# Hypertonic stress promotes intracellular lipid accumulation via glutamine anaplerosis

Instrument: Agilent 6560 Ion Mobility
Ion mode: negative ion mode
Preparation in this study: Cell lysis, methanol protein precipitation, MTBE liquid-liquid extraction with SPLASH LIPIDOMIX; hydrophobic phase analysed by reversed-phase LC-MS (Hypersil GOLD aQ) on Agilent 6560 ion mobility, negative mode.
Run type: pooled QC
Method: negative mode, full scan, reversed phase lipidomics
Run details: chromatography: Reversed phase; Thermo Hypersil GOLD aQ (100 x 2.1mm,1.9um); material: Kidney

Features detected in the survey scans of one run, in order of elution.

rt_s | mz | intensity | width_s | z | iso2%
669 | 563.503 | 1.1e4 | 7 | - | -
669 | 703.359 | 1.1e4 | 4 | - | -
669 | 717.377 | 1.0e4 | 7 | - | -
669 | 779.404 | 1.0e4 | 4 | - | -
669 | 515.245 | 1.0e4 | 6 | - | -
669 | 271.191 | 1.0e4 | 15 | - | -
669 | 627.336 | 1.0e4 | 6 | - | -
669 | 909.715 | 9.9e3 | 7 | - | -
669 | 317.160 | 9.8e3 | 11 | - | -
669 | 441.321 | 9.7e3 | 11 | - | -
669 | 477.232 | 9.6e3 | 5 | - | -
669 | 509.455 | 9.6e3 | 10 | - | -
669 | 521.294 | 9.6e3 | 7 | - | -
669 | 341.184 | 9.2e3 | 8 | - | -
670 | 245.103 | 2.4e4 | 11 | - | -
670 | 705.470 | 2.4e4 | 6 | - | -
670 | 581.513 | 2.1e4 | 11 | - | -
670 | 489.271 | 2.1e4 | 11 | - | -
670 | 813.481 | 2.0e4 | 7 | - | -
670 | 621.544 | 2.0e4 | 11 | 1 | -
670 | 768.554 | 1.9e4 | 6 | - | -
670 | 709.593 | 1.8e4 | 12 | - | -
670 | 869.519 | 1.7e4 | 9 | - | -
670 | 780.518 | 1.7e4 | 7 | - | -
670 | 765.626 | 1.7e4 | 10 | 1 | 84
670 | 265.148 | 1.7e4 | 7 | - | -
670 | 623.551 | 1.7e4 | 9 | - | -
670 | 810.557 | 1.6e4 | 5 | - | -
670 | 823.660 | 1.5e4 | 10 | - | -
670 | 507.278 | 1.5e4 | 9 | - | -
670 | 297.153 | 1.5e4 | 11 | - | -
670 | 487.250 | 1.5e4 | 8 | - | -
670 | 779.643 | 1.4e4 | 7 | - | -
670 | 777.660 | 1.4e4 | 7 | - | -
670 | 581.311 | 1.4e4 | 7 | - | -
670 | 549.326 | 1.4e4 | 8 | - | -
670 | 591.339 | 1.4e4 | 5 | - | -
670 | 621.328 | 1.4e4 | 6 | - | -
670 | 491.279 | 1.4e4 | 8 | - | -
670 | 139.076 | 1.4e4 | 7 | - | -
670 | 273.134 | 1.4e4 | 17 | - | -
670 | 187.061 | 1.3e4 | 10 | - | -
670 | 581.544 | 1.3e4 | 7 | - | -
670 | 403.196 | 1.3e4 | 11 | - | -
670 | 551.302 | 1.3e4 | 6 | - | -
670 | 503.245 | 1.3e4 | 8 | - | -
670 | 865.693 | 1.3e4 | 9 | - | -
670 | 903.549 | 1.3e4 | 5 | - | -
670 | 447.222 | 1.2e4 | 9 | - | -
670 | 527.277 | 1.2e4 | 7 | - | -
670 | 477.269 | 1.2e4 | 7 | - | -
670 | 579.293 | 1.2e4 | 5 | - | -
670 | 639.344 | 1.2e4 | 7 | - | -
670 | 661.574 | 1.2e4 | 7 | - | -
670 | 433.243 | 1.2e4 | 8 | - | -
670 | 655.343 | 1.2e4 | 5 | - | -
670 | 529.252 | 1.2e4 | 7 | - | -
670 | 851.692 | 1.2e4 | 7 | - | -
670 | 629.322 | 1.2e4 | 8 | - | -
670 | 523.505 | 1.2e4 | 9 | - | -
670 | 475.255 | 1.2e4 | 10 | - | -
670 | 429.211 | 1.2e4 | 9 | - | -
670 | 493.263 | 1.2e4 | 6 | - | -
670 | 665.359 | 1.2e4 | 5 | - | -
670 | 633.323 | 1.1e4 | 8 | - | -
670 | 605.352 | 1.1e4 | 6 | - | -
670 | 689.352 | 1.1e4 | 7 | - | -
670 | 661.342 | 1.1e4 | 7 | - | -
670 | 707.362 | 1.1e4 | 6 | - | -
670 | 805.456 | 1.1e4 | 4 | - | -
670 | 339.199 | 1.1e4 | 6 | - | -
670 | 631.314 | 1.1e4 | 6 | - | -
670 | 610.302 | 1.1e4 | 8 | - | -
670 | 359.170 | 1.1e4 | 6 | - | -
670 | 867.690 | 1.1e4 | 5 | - | -
670 | 533.256 | 1.1e4 | 7 | - | -
670 | 557.270 | 1.1e4 | 6 | - | -
670 | 521.257 | 1.1e4 | 7 | - | -
670 | 591.533 | 1.1e4 | 7 | - | -
670 | 607.367 | 1.1e4 | 5 | - | -
670 | 603.336 | 1.1e4 | 8 | - | -
670 | 691.356 | 1.1e4 | 4 | - | -
670 | 625.336 | 1.1e4 | 7 | - | -
670 | 681.368 | 1.1e4 | 6 | - | -
670 | 801.540 | 1.1e4 | 10 | - | -
670 | 608.290 | 1.1e4 | 6 | - | -
670 | 535.312 | 1.0e4 | 7 | - | -
670 | 729.386 | 1.0e4 | 5 | - | -
670 | 839.653 | 1.0e4 | 7 | - | -
670 | 667.363 | 1.0e4 | 4 | - | -
670 | 327.216 | 1.0e4 | 8 | - | -
670 | 571.289 | 9.9e3 | 7 | - | -
670 | 391.197 | 9.6e3 | 5 | - | -
670 | 670.341 | 9.3e3 | 6 | - | -
670 | 369.300 | 8.8e3 | 9 | - | -
671 | 651.555 | 2.3e4 | 11 | 1 | 73
671 | 511.325 | 2.2e4 | 7 | - | -
671 | 155.071 | 2.2e4 | 10 | - | -
671 | 758.528 | 2.0e4 | 7 | 1 | -
671 | 808.545 | 2.0e4 | 9 | - | -
